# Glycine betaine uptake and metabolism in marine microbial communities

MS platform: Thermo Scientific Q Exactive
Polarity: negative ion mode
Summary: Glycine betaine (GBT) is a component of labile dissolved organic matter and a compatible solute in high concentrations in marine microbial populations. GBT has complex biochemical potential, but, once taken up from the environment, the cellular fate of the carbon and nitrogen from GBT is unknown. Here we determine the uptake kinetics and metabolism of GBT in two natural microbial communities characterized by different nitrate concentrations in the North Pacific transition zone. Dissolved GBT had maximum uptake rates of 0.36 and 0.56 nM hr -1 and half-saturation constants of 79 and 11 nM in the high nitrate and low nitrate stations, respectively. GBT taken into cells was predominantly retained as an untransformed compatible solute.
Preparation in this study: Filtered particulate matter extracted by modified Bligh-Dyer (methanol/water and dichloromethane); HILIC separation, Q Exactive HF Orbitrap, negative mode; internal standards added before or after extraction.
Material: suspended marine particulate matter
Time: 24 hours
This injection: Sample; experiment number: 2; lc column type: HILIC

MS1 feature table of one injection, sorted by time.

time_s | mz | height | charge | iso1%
444 | 138.0187 | 1.4e5 | - | -
444 | 72.0079 | 1.2e5 | - | -
445 | 146.9725 | 1.8e5 | - | -
445 | 272.9724 | 1.3e5 | - | -
445 | 209.9685 | 1.2e5 | - | -
445 | 89.0233 | 1.0e5 | - | -
446 | 61.9982 | 1.8e5 | - | -
446 | 173.0825 | 1.4e5 | - | -
446 | 180.9575 | 1.2e5 | - | -
446 | 560.8759 | 1.2e5 | - | -
446 | 106.9797 | 8.3e4 | - | -
446 | 102.0549 | 7.0e4 | - | -
447 | 114.9351 | 4.8e5 | - | -
447 | 147.0667 | 1.8e5 | - | -
447 | 79.9561 | 1.7e5 | - | -
447 | 186.9652 | 1.8e5 | - | -
448 | 146.0714 | 1.2e5 | - | -
449 | 145.0510 | 5.8e5 | - | -
449 | 171.0669 | 4.0e5 | - | -
449 | 121.0509 | 3.9e5 | - | -
449 | 131.0353 | 3.9e5 | - | -
449 | 118.0400 | 3.1e5 | - | -
449 | 148.0507 | 2.8e5 | - | -
449 | 159.0668 | 2.8e5 | - | -
449 | 157.0511 | 2.7e5 | - | -
449 | 133.0510 | 2.7e5 | - | -
449 | 150.0664 | 2.6e5 | - | -
449 | 105.0447 | 2.5e5 | - | -
449 | 126.9862 | 2.5e5 | - | -
449 | 134.0350 | 2.5e5 | - | -
449 | 186.0780 | 2.4e5 | - | -
449 | 175.0618 | 2.0e5 | - | -
449 | 107.0239 | 2.0e5 | - | -
449 | 122.0348 | 1.8e5 | - | -
449 | 90.0086 | 1.7e5 | - | -
449 | 72.9919 | 1.2e5 | - | -
449 | 116.0244 | 7.2e4 | - | -
450 | 114.9351 | 5.1e5 | - | -
450 | 165.0186 | 3.6e5 | - | -
451 | 136.0506 | 2.5e5 | - | -
451 | 284.2679 | 1.7e5 | - | -
452 | 164.0345 | 2.1e5 | - | -
452 | 112.9981 | 1.5e5 | - | -
452 | 194.9054 | 1.1e5 | - | -
453 | 252.9378 | 2.1e5 | - | -
453 | 180.9574 | 1.7e5 | - | -
453 | 156.9423 | 1.6e5 | - | -
453 | 76.9688 | 1.4e5 | - | -
453 | 137.0346 | 1.3e5 | - | -
453 | 65.9972 | 1.2e5 | - | -
453 | 129.0910 | 1.2e5 | - | -
453 | 227.2016 | 1.0e5 | - | -
454 | 222.9147 | 1.4e5 | - | -
454 | 334.8966 | 1.0e5 | - | -
454 | 208.0611 | 9.7e4 | - | -
454 | 96.0080 | 8.8e4 | - | -
455 | 95.0239 | 2.1e5 | - | -
455 | 140.9647 | 9.6e4 | - | -
455 | 89.0232 | 8.2e4 | - | -
456 | 166.9566 | 1.0e5 | - | -
457 | 114.9351 | 4.0e5 | - | -
459 | 102.0549 | 1.0e5 | - | -
460 | 137.9395 | 1.3e5 | - | -
460 | 215.1285 | 1.1e5 | - | -
461 | 114.9352 | 4.6e5 | - | -
461 | 210.0591 | 2.6e5 | - | -
461 | 103.9978 | 2.1e5 | - | -
461 | 163.8957 | 1.6e5 | - | -
463 | 60.8696 | 5.8e5 | - | -
463 | 214.0805 | 1.9e5 | - | -
464 | 107.0240 | 1.3e5 | - | -
464 | 120.9082 | 9.3e4 | - | -
466 | 299.6854 | 3.5e5 | - | -
466 | 65.0133 | 2.7e5 | - | -
466 | 148.0508 | 1.9e5 | - | -
466 | 65.9972 | 1.6e5 | - | -
466 | 122.0350 | 1.6e5 | - | -
467 | 132.0557 | 5.1e5 | - | -
467 | 68.0130 | 2.8e5 | - | -
467 | 178.8476 | 1.3e5 | - | -
467 | 130.0864 | 1.2e5 | - | -
468 | 112.9845 | 9.5e4 | - | -
469 | 61.0098 | 1.4e5 | - | -
469 | 146.0238 | 1.3e5 | - | -
469 | 266.7346 | 1.1e5 | - | -
470 | 262.7386 | 2.9e5 | - | -
470 | 227.9701 | 2.1e5 | - | -
470 | 301.8888 | 1.8e5 | - | -
470 | 99.0188 | 1.7e5 | - | -
470 | 60.9734 | 1.4e5 | - | -
470 | 137.9396 | 1.3e5 | - | -
470 | 189.0774 | 1.2e5 | - | -
471 | 264.7367 | 2.9e5 | - | -
471 | 286.7312 | 2.2e5 | - | -
471 | 60.9784 | 2.1e5 | - | -
471 | 61.0051 | 1.5e5 | - | -
471 | 372.6481 | 8.8e4 | - | -
471 | 296.6886 | 4.3e5 | - | -
471 | 298.6868 | 3.3e5 | - | -
471 | 222.7646 | 3.1e5 | - | -
